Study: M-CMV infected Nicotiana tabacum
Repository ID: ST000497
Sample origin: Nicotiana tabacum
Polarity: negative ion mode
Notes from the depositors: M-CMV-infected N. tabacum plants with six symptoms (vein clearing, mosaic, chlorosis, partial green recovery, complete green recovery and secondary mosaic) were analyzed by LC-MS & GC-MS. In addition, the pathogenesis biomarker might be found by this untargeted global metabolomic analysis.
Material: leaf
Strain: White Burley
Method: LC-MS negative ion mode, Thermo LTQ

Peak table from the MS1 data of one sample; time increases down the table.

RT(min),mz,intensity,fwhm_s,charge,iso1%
2.94,261.7,3.7e3,2,-,-
2.94,378.1,2.5e3,3,-,-
2.94,286.2,2.4e3,2,1,30
2.94,607.4,2.1e3,2,-,-
2.94,439.1,1.9e3,3,1,26
2.94,347.2,1.8e3,4,-,-
2.94,307.2,1.4e3,2,-,-
2.94,452.5,1.4e3,2,-,-
2.94,845.1,9.8e2,1,-,-
2.94,570.1,8.4e2,8,-,-
2.95,470.0,5.4e3,1,1,20
2.95,383.4,1.2e3,4,-,-
2.95,272.0,1.2e3,4,-,-
2.95,343.2,1.0e3,2,-,-
2.95,441.1,9.6e2,4,-,-
2.95,443.2,8.7e2,11,-,-
2.95,710.3,7.9e2,3,-,-
2.96,353.1,7.9e2,2,-,-
2.96,313.2,1.1e3,5,1,35
2.96,316.3,9.1e2,3,-,-
2.96,236.3,8.1e2,4,-,-
2.96,724.3,7.8e2,3,-,-
2.97,222.4,1.1e3,5,-,-
2.98,414.3,4.9e3,2,1,25
2.98,318.4,1.2e3,3,-,-
2.98,427.1,1.2e3,2,-,-
2.98,786.3,1.1e3,10,-,-
2.98,518.8,1.0e3,4,-,-
2.98,275.0,7.8e2,4,-,-
2.99,855.2,5.0e3,2,1,57
2.99,499.2,1.6e3,2,1,42
2.99,377.1,1.0e3,3,-,-
2.99,519.2,9.1e2,2,-,-
2.99,659.3,8.7e2,2,-,-
3.00,593.3,2.6e3,2,1,26
3.00,293.2,2.4e3,2,-,-
3.00,366.2,2.1e3,2,-,-
3.00,360.2,7.4e2,4,-,-
3.01,331.1,4.5e3,2,1,29
3.01,481.2,3.6e3,6,1,33
